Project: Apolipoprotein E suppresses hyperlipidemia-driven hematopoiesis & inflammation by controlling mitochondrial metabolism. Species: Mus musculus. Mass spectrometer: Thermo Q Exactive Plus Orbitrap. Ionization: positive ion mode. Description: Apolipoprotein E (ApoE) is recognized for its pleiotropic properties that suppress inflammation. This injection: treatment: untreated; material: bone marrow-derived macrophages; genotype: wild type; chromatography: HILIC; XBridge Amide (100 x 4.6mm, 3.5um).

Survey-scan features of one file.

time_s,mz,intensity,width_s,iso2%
350,645.3078,3.2e5,7,-
350,671.7240,3.2e5,9,-
350,675.8690,3.2e5,9,-
350,663.0181,3.2e5,7,-
350,654.2130,3.1e5,9,-
350,658.4150,3.1e5,10,-
350,695.4369,3.1e5,9,-
350,658.6154,3.1e5,7,-
350,671.6231,3.0e5,9,-
350,675.7573,3.0e5,9,-
350,654.0120,3.0e5,7,-
350,690.5441,2.9e5,14,-
350,645.4092,2.8e5,9,-
350,685.6532,2.8e5,9,-
350,662.8183,2.8e5,9,-
350,700.2162,2.8e5,7,-
350,670.9789,2.7e5,10,-
350,649.7109,2.7e5,9,-
350,670.8670,2.7e5,9,-
350,676.2270,2.6e5,5,-
350,645.2071,2.6e5,7,-
350,676.0235,2.5e5,7,-
350,667.4205,2.5e5,9,-
350,671.8243,2.5e5,9,-
350,680.5314,2.5e5,10,-
350,685.0299,2.5e5,7,-
350,640.9056,2.5e5,9,-
350,649.6099,2.4e5,10,-
350,705.2205,2.4e5,9,-
350,667.3210,2.4e5,14,-
350,663.1182,2.4e5,7,-
350,680.6496,2.3e5,10,-
350,685.7653,2.3e5,7,-
350,658.7157,2.3e5,9,-
350,649.8104,2.3e5,14,-
350,636.4022,2.3e5,12,-
350,665.8643,2.2e5,9,-
350,715.0030,2.2e5,7,-
350,662.7167,2.1e5,5,-
350,649.9113,2.1e5,9,-
350,695.3256,2.1e5,7,-
350,632.0984,2.0e5,7,-
350,651.2999,2.0e5,15,-
350,636.6016,2.0e5,7,-
350,689.3321,2.0e5,7,-
350,676.3266,2.0e5,12,-
350,705.3320,2.0e5,9,-
350,724.7863,1.9e5,7,-
350,654.3133,1.9e5,9,-
350,667.5213,1.9e5,7,-
350,667.2209,1.9e5,12,-
350,656.1906,1.9e5,9,-
350,680.4288,1.9e5,10,-
350,675.6469,1.9e5,10,-
350,641.0047,1.8e5,9,-
350,675.9234,1.8e5,7,-
350,654.1128,1.8e5,10,-
350,720.0036,1.8e5,7,-
350,710.2223,1.8e5,7,-
350,693.7350,1.8e5,12,-
350,685.1307,1.8e5,7,-
350,714.8919,1.8e5,9,-
350,640.8054,1.8e5,9,-
350,710.1106,1.7e5,10,-
350,636.8471,1.7e5,9,-
350,690.3224,1.7e5,9,-
350,719.8942,1.6e5,7,-
350,636.7022,1.6e5,10,-
350,649.5095,1.6e5,7,-
350,632.4003,1.6e5,9,-
350,702.5406,1.6e5,7,-
350,729.7884,1.6e5,9,-
350,660.9715,1.6e5,9,-
350,698.2398,1.6e5,9,-
350,671.9233,1.5e5,10,-
350,653.9116,1.5e5,9,-
350,645.1063,1.5e5,7,-
350,700.6610,1.5e5,9,-
350,641.1070,1.4e5,9,-
350,680.9272,1.4e5,12,-
350,705.1075,1.4e5,12,-
350,695.2125,1.4e5,9,-
350,636.3038,1.4e5,7,-
350,689.4321,1.4e5,7,-
350,689.5333,1.4e5,9,-
350,661.5291,1.3e5,10,-
350,739.4618,1.3e5,9,-
350,693.8347,1.3e5,9,-
350,705.5543,1.3e5,9,-
350,658.3140,1.2e5,7,-
350,689.2323,1.2e5,9,-
350,672.0238,1.2e5,10,-
350,641.2048,1.2e5,9,-
350,700.5515,1.2e5,12,-
350,666.4206,1.1e5,10,-
350,710.4464,1.1e5,7,-
350,715.1151,1.1e5,10,-
350,693.9368,1.1e5,7,-
350,724.6763,1.0e5,7,-
350,693.6349,1.0e5,7,-
350,632.3014,1.0e5,7,-
350,663.4160,9.5e4,7,-
350,693.5365,9.5e4,5,-
350,735.9611,9.4e4,9,-
350,684.7284,9.4e4,9,-
350,754.1333,9.4e4,12,-
350,698.0372,9.1e4,9,-
350,631.9993,9.1e4,9,-
350,671.5231,8.8e4,7,-
350,627.0620,8.6e4,7,-
350,768.9787,8.6e4,14,-
350,744.4662,8.3e4,21,-
350,706.9408,8.3e4,12,-
350,700.1027,8.2e4,10,-
350,631.9563,8.1e4,7,-
350,680.3294,8.0e4,7,-
350,627.6957,7.9e4,10,-
350,668.4123,6.5e4,15,-
350,719.6718,6.4e4,10,-
352,684.9301,1.9e5,9,-
352,645.5083,1.5e5,10,-
352,729.6792,1.3e5,12,-
352,680.7270,1.3e5,9,-
352,667.1204,1.3e5,9,-
352,734.5695,1.2e5,9,-
352,702.6415,9.0e4,7,-
352,702.4342,7.7e4,10,-
352,739.3494,7.1e4,9,-
352,240.0655,5.9e4,31,-
352,706.8427,5.7e4,7,-
354,190.1437,1.9e5,36,-
354,252.1092,1.3e5,28,-
354,654.5121,1.1e5,7,-
354,61.0399,1.1e5,19,-
355,200.0343,7.7e4,22,-
364,757.1241,5.4e4,9,-
369,752.4699,8.3e4,9,-
371,526.3139,4.2e5,9,-
376,610.3697,7.9e4,7,-
378,810.9527,9.2e4,19,-
378,263.0958,9.0e4,15,-
378,752.2889,6.8e4,12,-
381,769.0033,9.6e4,14,-
383,855.0568,1.0e5,14,-
383,802.8655,9.6e4,14,-
383,287.1460,7.6e4,14,-
383,759.1182,7.6e4,15,-
385,146.1174,3.4e5,14,-
385,167.0482,1.3e5,46,-
385,768.2590,9.9e4,14,-
385,186.9950,8.3e4,20,-
386,146.1650,1.4e6,19,-
386,120.9661,6.3e5,27,-
386,202.9690,1.3e5,24,-
386,764.5389,1.3e5,24,-
386,218.9430,1.1e5,22,-
386,129.1384,9.3e4,15,-
386,100.0756,7.1e4,12,-
388,222.0547,1.1e6,53,-
388,136.0616,6.8e5,22,-
388,222.0047,3.2e5,32,-
388,175.0013,1.9e5,15,-
388,257.0992,1.9e5,10,-
388,237.9786,1.8e5,32,-
388,268.1038,1.5e5,22,-
388,188.0914,9.1e4,19,-
388,159.0275,8.9e4,12,-
388,785.7237,8.2e4,19,-
390,152.0218,8.2e5,14,-
390,172.1190,6.7e5,12,-
390,136.0480,6.3e5,17,-
390,104.9922,4.6e5,37,-
390,260.1853,3.6e5,17,-
390,194.1173,3.1e5,63,-
390,146.0186,2.5e5,32,-
390,273.0731,1.5e5,7,-
390,306.2422,1.2e5,8,-
390,166.0511,1.0e5,41,-
390,158.1650,8.1e4,24,-
390,224.0877,7.9e4,54,-
390,206.0272,7.2e4,12,-
390,196.9520,6.8e4,24,-
390,184.0452,6.2e4,24,-
390,282.1908,6.1e4,20,-
391,227.1247,1.5e6,14,-
391,140.0015,2.5e5,39,-
391,229.1043,2.2e5,25,-
391,114.0700,7.7e4,12,-
391,177.0743,6.6e4,12,-
393,150.1123,3.4e5,18,-
393,213.1958,2.8e5,12,-
393,240.0274,1.1e5,39,-
395,137.0456,6.6e5,20,-
395,200.0227,3.7e5,37,-
395,151.0711,1.9e5,17,-
395,183.0612,1.8e5,42,-
395,250.1043,1.0e5,10,-
395,240.0652,8.6e4,36,-
395,273.1305,8.5e4,10,-
396,100.1119,2.4e5,12,-
